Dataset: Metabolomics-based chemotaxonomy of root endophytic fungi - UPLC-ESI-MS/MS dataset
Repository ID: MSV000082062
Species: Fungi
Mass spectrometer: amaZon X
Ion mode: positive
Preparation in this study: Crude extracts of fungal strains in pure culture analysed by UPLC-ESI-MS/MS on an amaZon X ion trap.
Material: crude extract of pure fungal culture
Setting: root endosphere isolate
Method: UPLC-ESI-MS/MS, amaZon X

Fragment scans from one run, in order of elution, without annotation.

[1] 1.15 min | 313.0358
- 109.105=763
- 123.104=359
- 137.011=412
- 163.144=431
- 173.115=544
- 177.149=412
- 219.188=513
- 230.209=315
- 239.165=795
- 252.994=506
- 254.071=652
- 256.123=455
- 257.273=585
- 270.227=363
- 271.075=321
- 281.021=332
- 292.919=1000
- 293.178=802
- 294.008=840
- 295.976=460
- 297.085=729
- 310.888=573

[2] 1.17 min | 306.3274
- 194.019=28
- 208.951=32
- 210.147=32
- 218.979=41
- 244.116=43
- 244.983=79
- 245.932=37
- 246.111=29
- 249.086=36
- 263.878=118
- 269.887=104
- 270.153=34
- 275.090=76
- 278.169=39
- 287.095=118
- 287.896=1000
- 288.297=95
- 288.869=352
- 289.164=79
- 289.832=81
- 290.073=98
- 291.856=47

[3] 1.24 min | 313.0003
- 109.116=1000
- 125.118=692
- 135.091=464
- 137.027=731
- 201.191=283
- 214.003=256
- 217.008=438
- 238.138=307
- 239.117=391
- 249.028=681
- 275.091=247
- 275.912=257
- 276.129=278
- 279.215=288
- 279.927=407
- 285.908=244
- 288.834=294
- 292.906=542
- 293.082=338
- 294.091=777
- 295.085=475
- 296.039=334

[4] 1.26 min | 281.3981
- 123.105=152
- 135.072=230
- 137.059=115
- 149.108=122
- 153.091=102
- 163.080=107
- 173.911=189
- 180.026=739
- 181.085=172
- 205.085=307
- 220.062=144
- 221.986=111
- 231.012=1000
- 245.239=100
- 247.149=477
- 247.994=188
- 249.013=380
- 261.125=209
- 262.078=113
- 263.101=712
- 264.144=278
- 265.212=243

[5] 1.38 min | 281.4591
- 107.099=172
- 161.075=123
- 163.168=174
- 173.959=213
- 175.061=122
- 175.959=340
- 177.096=228
- 179.100=131
- 179.995=717
- 193.912=293
- 205.072=197
- 220.048=123
- 231.080=1000
- 238.843=313
- 245.183=241
- 247.192=656
- 248.999=261
- 262.078=547
- 262.808=141
- 263.183=713
- 264.013=149
- 265.268=344

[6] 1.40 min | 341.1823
- 109.095=472
- 190.071=395
- 196.037=336
- 221.893=298
- 233.961=360
- 242.979=336
- 265.218=406
- 276.897=368
- 279.113=652
- 285.277=757
- 286.152=336
- 301.026=496
- 307.217=315
- 309.070=697
- 312.142=514
- 314.161=361
- 321.069=436
- 322.050=1000
- 322.976=552
- 323.378=319
- 324.028=435
- 324.370=300

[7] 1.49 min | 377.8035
- 195.108=63
- 237.965=96
- 239.946=88
- 251.154=142
- 257.958=110
- 276.338=66
- 280.990=81
- 281.962=1000
- 282.946=236
- 283.206=76
- 299.940=801
- 300.883=182
- 316.975=66
- 318.792=64
- 329.912=66
- 330.958=151
- 332.050=116
- 341.046=66
- 347.865=86
- 357.941=204
- 358.999=117
- 359.875=84

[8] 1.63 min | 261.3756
- 107.097=128
- 134.084=400
- 136.038=1000
- 155.057=165
- 160.074=213
- 180.051=463
- 199.998=172
- 201.091=107
- 206.004=410
- 215.163=95
- 215.993=218
- 223.803=74
- 224.149=105
- 225.033=63
- 230.996=68
- 233.072=773
- 234.116=86
- 237.834=70
- 242.085=221
- 242.921=244
- 243.130=238
- 243.988=191

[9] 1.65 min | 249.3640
- 104.957=186
- 134.989=241
- 165.178=205
- 176.981=795
- 188.928=314
- 190.063=256
- 192.085=288
- 193.055=527
- 203.009=847
- 205.004=256
- 205.991=220
- 206.965=410
- 211.022=201
- 212.231=432
- 216.928=307
- 218.240=225
- 221.140=604
- 229.090=199
- 229.981=594
- 231.019=1000
- 232.019=200
- 235.979=194

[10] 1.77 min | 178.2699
- 149.140=58
- 150.024=1000
- 157.938=160
- 158.907=684
- 160.056=408
- 161.053=41
- 172.858=107

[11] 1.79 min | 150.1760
- 130.009=303
- 130.921=1000
- 132.085=88
- 148.194=237

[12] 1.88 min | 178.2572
- 150.089=296
- 157.934=222
- 158.861=1000
- 160.041=204
- 160.183=67
- 161.008=31
- 169.084=49

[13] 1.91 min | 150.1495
- 130.048=443
- 130.923=1000
- 147.843=774

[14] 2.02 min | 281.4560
- 123.099=168
- 135.114=124
- 137.122=132
- 149.059=178
- 163.110=225
- 180.051=1000
- 181.038=236
- 182.061=96
- 183.186=135
- 205.073=299
- 219.974=131
- 221.161=120
- 231.060=783
- 232.095=157
- 234.139=95
- 245.234=249
- 247.214=498
- 249.013=262
- 250.048=99
- 263.141=672
- 263.991=231
- 265.227=352

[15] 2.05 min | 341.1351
- 109.111=316
- 111.042=305
- 150.023=369
- 206.915=427
- 239.928=718
- 243.093=314
- 279.109=445
- 281.012=773
- 282.072=718
- 285.237=492
- 294.959=295
- 295.900=1000
- 297.881=367
- 300.305=355
- 304.167=475
- 305.054=366
- 310.056=377
- 312.084=491
- 321.178=307
- 322.137=536
- 324.189=316
- 324.983=374

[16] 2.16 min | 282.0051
- 121.125=154
- 133.044=197
- 149.157=336
- 153.089=111
- 163.109=270
- 177.106=184
- 180.066=816
- 181.034=164
- 205.001=354
- 211.108=101
- 221.088=149
- 231.043=1000
- 232.061=202
- 235.032=125
- 236.143=116
- 245.095=277
- 247.193=843
- 248.098=163
- 249.026=411
- 263.080=667
- 263.249=308
- 265.198=676

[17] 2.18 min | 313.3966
- 107.038=226
- 109.135=456
- 123.013=178
- 137.048=371
- 144.053=171
- 164.991=212
- 194.897=168
- 204.018=220
- 219.272=227
- 228.897=236
- 239.106=510
- 253.905=180
- 257.166=368
- 265.959=194
- 268.119=191
- 277.191=203
- 280.025=204
- 280.974=184
- 287.053=182
- 294.061=565
- 294.968=1000
- 296.101=738

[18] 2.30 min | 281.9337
- 111.125=128
- 121.128=116
- 133.073=157
- 135.147=154
- 149.058=122
- 152.953=130
- 163.164=173
- 179.161=180
- 180.019=741
- 183.142=126
- 191.153=130
- 205.080=324
- 206.142=121
- 231.046=1000
- 231.954=207
- 245.149=185
- 247.197=552
- 248.981=329
- 262.028=130
- 263.148=727
- 264.050=141
- 265.211=678

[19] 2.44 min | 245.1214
- 117.998=122
- 120.087=1000
- 143.060=91
- 147.011=103
- 175.022=102
- 178.991=82
- 183.951=164
- 185.118=97
- 193.139=101
- 197.130=202
- 198.055=79
- 198.945=108
- 201.148=121
- 201.897=92
- 202.991=82
- 209.084=291
- 217.123=540
- 225.071=587
- 226.003=180
- 227.041=401
- 228.867=87
- 241.928=96

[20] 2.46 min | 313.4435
- 109.138=854
- 136.059=190
- 137.111=232
- 161.053=218
- 169.031=284
- 215.991=214
- 222.928=182
- 250.991=244
- 257.229=1000
- 266.148=278
- 269.022=233
- 270.949=194
- 276.880=183
- 277.124=268
- 277.299=242
- 277.877=200
- 280.018=439
- 292.856=292
- 293.152=213
- 294.076=785
- 295.149=202
- 296.025=473

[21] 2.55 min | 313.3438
- 109.144=648
- 120.985=258
- 135.032=189
- 137.088=246
- 144.021=244
- 239.170=426
- 247.868=183
- 253.036=174
- 253.275=455
- 256.147=222
- 257.239=1000
- 258.866=268
- 264.209=256
- 269.813=245
- 270.957=178
- 278.982=452
- 279.308=246
- 280.054=230
- 287.149=246
- 294.040=970
- 295.009=489
- 295.988=329

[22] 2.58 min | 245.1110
- 103.022=243
- 120.094=855
- 137.022=218
- 142.991=269
- 155.083=234
- 159.047=425
- 163.072=295
- 175.089=1000
- 183.025=285
- 197.084=319
- 199.047=190
- 207.088=151
- 209.110=154
- 210.021=161
- 211.140=168
- 215.060=321
- 217.061=732
- 217.211=240
- 224.962=360
- 227.034=967
- 227.851=305
- 233.987=327

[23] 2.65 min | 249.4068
- 121.025=127
- 131.094=186
- 134.991=110
- 163.090=149
- 165.161=160
- 188.071=356
- 188.875=117
- 189.137=179
- 193.064=141
- 206.951=137
- 212.053=132
- 213.033=171
- 221.073=219
- 221.930=146
- 225.897=140
- 226.772=238
- 229.178=139
- 229.905=202
- 230.086=215
- 231.052=1000
- 232.030=391
- 233.959=128

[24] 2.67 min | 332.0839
- 155.992=83
- 169.050=29
- 190.228=24
- 226.029=27
- 267.897=23
- 287.017=25
- 287.949=23
- 290.903=21
- 295.105=35
- 300.071=375
- 301.081=41
- 312.043=56
- 313.237=1000
- 314.278=223
- 315.077=75

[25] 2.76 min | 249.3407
- 121.116=126
- 125.115=134
- 149.021=139
- 163.147=157
- 176.022=148
- 178.106=232
- 187.019=220
- 193.135=159
- 203.863=230
- 206.115=162
- 206.928=125
- 213.116=250
- 220.057=128
- 221.062=456
- 227.772=155
- 228.916=211
- 229.974=255
- 231.001=1000
- 231.897=297
- 235.088=150
- 236.056=421
- 240.835=127

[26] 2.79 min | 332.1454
- 152.057=43
- 156.053=56
- 236.056=22
- 255.061=23
- 258.071=22
- 286.947=65
- 293.087=22
- 296.048=29
- 300.087=177
- 300.963=22
- 312.084=34
- 313.234=1000
- 314.217=268
- 315.042=55
- 315.248=29

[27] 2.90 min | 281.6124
- 111.009=134
- 121.067=81
- 135.124=177
- 149.059=175
- 153.081=84
- 163.118=86
- 177.140=149
- 180.021=611
- 191.154=120
- 205.072=315
- 206.109=81
- 220.103=262
- 231.046=1000
- 232.063=147
- 235.122=84
- 245.139=214
- 247.238=650
- 249.165=217
- 261.975=116
- 263.103=506
- 263.929=109
- 265.196=502

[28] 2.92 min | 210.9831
- 101.063=183
- 105.059=252
- 107.124=179
- 110.975=166
- 127.129=257
- 133.002=142
- 135.024=270
- 141.023=199
- 144.855=135
- 145.111=799
- 147.119=188
- 150.823=165
- 163.069=786
- 163.964=147
- 173.056=229
- 174.970=340
- 181.083=170
- 183.072=222
- 191.010=1000
- 191.908=461
- 193.069=644
- 193.914=164

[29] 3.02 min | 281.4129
- 107.142=116
- 109.058=103
- 111.070=172
- 147.026=216
- 153.027=156
- 179.991=638
- 181.053=242
- 191.233=99
- 204.989=260
- 220.042=173
- 220.972=102
- 231.007=1000
- 231.965=169
- 247.137=845
- 248.909=143
- 249.088=120
- 261.171=180
- 262.004=218
- 263.060=311
- 263.300=109
- 264.133=184
- 265.245=494

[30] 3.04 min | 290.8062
- 123.113=131
- 134.045=173
- 158.971=98
- 166.922=131
- 188.989=95
- 192.981=451
- 195.009=307
- 205.005=200
- 210.989=407
- 220.942=139
- 230.985=110
- 241.028=167
- 241.989=100
- 245.034=107
- 252.970=134
- 254.143=106
- 255.048=146
- 259.103=146
- 271.070=684
- 272.030=232
- 272.245=110
- 273.096=1000

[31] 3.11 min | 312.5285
- 117.061=69
- 117.911=23
- 145.016=625
- 146.021=66
- 175.031=35
- 176.086=25
- 177.010=1000
- 177.986=95
- 188.013=649
- 188.973=81
- 292.981=27
- 293.264=21
- 294.084=36
- 295.048=45
- 302.880=22

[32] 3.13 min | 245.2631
- 103.084=172
- 120.094=1000
- 126.022=172
- 155.116=180
- 159.055=522
- 172.897=126
- 179.972=236
- 181.023=294
- 183.208=153
- 196.023=109
- 197.170=262
- 198.095=209
- 199.107=315
- 200.984=133
- 210.866=113
- 211.057=168
- 215.083=400
- 217.067=470
- 225.070=857
- 225.985=250
- 227.031=175
- 228.056=124

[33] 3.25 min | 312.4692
- 109.125=46
- 117.057=51
- 138.104=37
- 145.052=504
- 146.099=42
- 169.001=54
- 175.019=54
- 176.987=1000
- 178.002=94
- 186.995=36
- 188.038=585
- 189.014=45
- 251.096=31
- 267.049=73
- 277.025=31
- 280.137=33
- 292.979=57
- 293.198=32
- 294.125=41
- 294.969=43
- 296.020=40
- 310.055=39

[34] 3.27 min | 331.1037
- 152.045=65
- 156.019=27
- 169.026=93
- 187.057=30
- 205.070=29
- 219.152=27
- 252.210=22
- 252.804=24
- 255.207=40
- 258.022=22
- 282.943=27
- 285.068=55
- 303.062=32
- 305.916=27
- 306.192=28
- 311.048=50
- 311.263=22
- 312.050=61
- 313.133=1000
- 313.333=272
- 314.052=241
- 314.273=32

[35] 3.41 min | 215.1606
- 100.066=355
- 109.022=114
- 114.018=584
- 114.142=144
- 119.081=1000
- 125.022=114
- 137.090=807
- 138.174=126
- 143.176=80
- 151.959=121
- 154.834=196
- 155.036=192
- 156.085=126
- 172.865=150
- 177.053=190
- 181.021=607
- 189.958=76
- 194.239=63
- 195.074=250
- 196.177=144

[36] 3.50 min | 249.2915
- 120.099=231
- 130.834=195
- 139.990=284
- 151.016=182
- 188.965=256
- 203.963=167
- 204.771=161
- 207.008=160
- 208.928=245
- 215.997=458
- 217.060=168
- 220.931=274
- 221.117=264
- 224.803=152
- 226.772=240
- 227.863=172
- 229.025=772
- 230.052=1000
- 231.081=737
- 232.001=481
- 235.880=162
- 245.776=193

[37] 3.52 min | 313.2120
- 109.068=418
- 123.053=361
- 145.040=323
- 169.026=891
- 177.018=912
- 179.180=218
- 188.081=398
- 191.034=293
- 231.887=220
- 249.046=485
- 251.956=258
- 255.084=406
- 267.077=367
- 268.033=246
- 271.959=328
- 279.078=384
- 282.003=297
- 283.022=318
- 285.111=256
- 294.122=689
- 295.090=1000
- 296.063=701

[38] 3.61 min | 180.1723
- 120.116=22
- 134.022=66
- 138.928=76
- 149.990=42
- 152.069=1000
- 158.955=91
- 159.188=55
- 160.020=154
- 162.146=242

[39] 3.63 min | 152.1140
- 131.870=867
- 133.022=950
- 133.834=300
- 134.118=1000
- 135.178=974

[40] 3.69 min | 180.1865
- 112.132=274
- 152.085=867
- 160.050=151
- 162.025=1000
- 162.166=252
- 169.052=33

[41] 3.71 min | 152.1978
- 135.115=1000

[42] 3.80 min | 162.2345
- 120.013=451
- 141.904=1000
- 142.954=164

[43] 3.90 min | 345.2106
- 169.034=149
- 170.102=22
- 313.058=1000
- 314.069=159
- 325.115=25
- 325.992=31
- 327.053=93
- 328.143=33

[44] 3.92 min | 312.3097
- 117.097=69
- 145.051=648
- 146.059=57
- 175.060=43
- 176.077=35
- 177.034=1000
- 178.026=93
- 187.995=549
- 188.988=54
- 295.014=27

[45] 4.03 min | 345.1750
- 137.043=30
- 169.058=101
- 218.039=27
- 219.071=47
- 245.137=23
- 300.022=45
- 307.102=88
- 308.970=40
- 311.029=25
- 313.066=1000
- 314.069=197
- 316.073=23
- 317.099=25
- 325.114=113
- 326.024=125
- 327.125=293
- 327.759=26
- 328.037=151

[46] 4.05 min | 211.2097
- 114.022=114
- 119.124=260
- 124.990=90
- 126.959=88
- 128.928=191
- 133.135=267
- 135.137=104
- 138.027=103
- 139.041=108
- 145.077=367
- 147.059=136
- 149.076=120
- 154.022=83
- 163.016=197
- 164.084=131
- 173.014=378
- 180.990=94
- 182.146=80
- 191.071=927
- 192.024=200
- 193.031=1000
- 194.066=208

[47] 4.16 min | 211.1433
- 100.960=117
- 105.011=150
- 113.039=102
- 119.001=136
- 120.040=99
- 127.024=117
- 132.984=152
- 144.974=102
- 146.014=99
- 147.114=127
- 163.091=516
- 164.189=70
- 165.067=87
- 167.003=249
- 173.024=77
- 174.053=89
- 175.019=291
- 181.087=85
- 183.069=277
- 191.094=1000
- 192.165=394
- 193.017=288

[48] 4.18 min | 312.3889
- 109.138=63
- 117.147=57
- 145.019=432
- 146.029=66
- 159.078=55
- 175.929=66
- 176.994=1000
- 177.166=125
- 188.116=303
- 214.834=72
- 244.023=51
- 254.898=60
- 267.063=90
- 275.082=94
- 279.037=84
- 282.999=68
- 293.076=407
- 293.938=104
- 294.156=149
- 295.041=325
- 301.959=70
- 309.867=63

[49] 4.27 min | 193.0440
- 116.991=198
- 121.147=382
- 132.990=188
- 135.100=276
- 145.024=188
- 147.076=87
- 147.990=221
- 149.020=95
- 162.022=120
- 163.105=1000
- 163.803=172
- 164.119=187
- 173.074=568
- 175.832=63

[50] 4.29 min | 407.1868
- 204.044=22
- 215.000=77
- 216.051=378
- 217.052=57
- 300.050=1000
- 301.083=197
- 317.116=22
- 347.101=85
- 357.120=118
- 361.069=339
- 362.072=52
- 375.069=42
- 376.133=26
- 386.968=28
- 388.123=28
- 389.078=361
- 390.019=80

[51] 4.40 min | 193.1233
- 108.049=173
- 119.123=415
- 130.022=185
- 145.072=290
- 148.022=178
- 148.970=154
- 149.120=131
- 156.990=161
- 162.834=143
- 163.127=700
- 169.054=365
- 173.063=1000
- 173.965=263
- 175.023=308

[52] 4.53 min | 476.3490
- 239.032=39
- 249.097=45
- 295.021=76
- 341.029=49
- 352.141=44
- 371.179=40
- 415.184=70
- 416.025=79
- 419.141=36
- 431.070=185
- 432.114=38
- 433.140=63
- 438.163=38
- 441.076=73
- 443.152=78
- 444.071=102
- 445.075=72
- 447.097=38
- 457.094=160
- 458.129=258
- 459.194=1000
- 460.207=209

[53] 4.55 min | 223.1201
- 132.897=363
- 137.115=186
- 150.022=198
- 159.077=177
- 161.116=162
- 163.013=905
- 165.099=135
- 166.959=126
- 176.084=157
- 178.200=178
- 180.037=311
- 187.054=250
- 202.116=281
- 202.868=354
- 204.062=166
- 205.090=1000
- 206.959=153
- 216.897=359

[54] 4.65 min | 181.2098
- 105.084=60
- 107.068=130
- 108.954=109
- 119.098=196
- 121.008=76
- 133.053=44
- 135.074=102
- 137.041=1000
- 161.896=20
- 163.063=601

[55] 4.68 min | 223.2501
- 119.005=296
- 147.084=269
- 152.130=203
- 161.043=395
- 162.023=758
- 163.054=653
- 165.054=230
- 178.055=296
- 179.031=565
- 179.988=379
- 181.026=234
- 187.170=351
- 189.123=194
- 190.022=254
- 193.081=238
- 203.046=1000
- 203.995=307
- 204.897=218
- 205.100=661
- 205.962=338
- 206.140=202
- 207.168=322

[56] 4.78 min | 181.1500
- 107.019=148
- 108.937=162
- 109.111=102
- 123.146=97
- 137.070=1000
- 137.959=69
- 152.033=273
- 153.177=59
- 161.078=134
- 163.113=562

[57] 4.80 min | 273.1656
- 147.147=92
- 186.936=66
- 204.053=91
- 212.041=182
- 215.045=125
- 225.080=143
- 226.058=101
- 227.966=66
- 228.745=92
- 229.239=137
- 230.021=103
- 232.959=87
- 235.074=151
- 239.066=293
- 243.272=116
- 243.980=192
- 245.071=155
- 253.001=1000
- 254.094=390
- 255.070=590
- 256.090=215
- 261.987=142

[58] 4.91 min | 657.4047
- 486.115=133
- 487.123=52
- 504.087=78
- 505.093=21
- 621.086=112
- 622.111=67
- 638.235=29
- 639.130=1000
- 640.120=320

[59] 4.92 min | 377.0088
- 242.066=27
- 242.970=73
- 244.036=127
- 256.081=234
- 257.046=479
- 258.076=97
- 285.015=35
- 317.070=33
- 345.067=22
- 357.124=54
- 358.111=74
- 359.052=41
- 360.064=1000
- 361.057=221

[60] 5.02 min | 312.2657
- 108.948=81
- 115.020=98
- 117.080=235
- 121.019=128
- 137.028=71
- 143.033=194
- 145.052=1000
- 147.128=62
- 161.998=196
- 175.061=99
- 175.997=78
- 177.009=664
- 187.970=481
- 192.014=142
- 203.023=68
- 218.021=369
- 236.998=66
- 252.977=62
- 280.121=82
- 281.275=67
- 294.995=155
- 295.142=79

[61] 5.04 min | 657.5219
- 486.146=72
- 487.123=51
- 504.175=76
- 621.108=76
- 622.146=111
- 623.082=25
- 638.269=34
- 639.141=1000
- 639.564=35
- 640.120=394
- 641.162=50

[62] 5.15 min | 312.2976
- 117.098=113
- 145.040=645
- 176.989=815
- 184.051=156
- 188.035=324
- 209.062=94
- 218.015=132
- 252.076=102
- 265.075=90
- 267.069=159
- 268.061=88
- 269.996=105
- 278.097=82
- 279.036=125
- 280.014=145
- 283.012=90
- 284.018=90
- 292.111=312
- 293.105=1000
- 294.061=268
- 295.097=258
- 296.991=123

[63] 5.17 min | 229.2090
- 109.022=66
- 128.022=62
- 147.053=155
- 171.022=61
- 177.897=205
- 180.984=204
- 181.159=83
- 185.084=86
- 196.116=173
- 201.928=120
- 209.082=656
- 210.022=86
- 210.204=63
- 211.005=1000
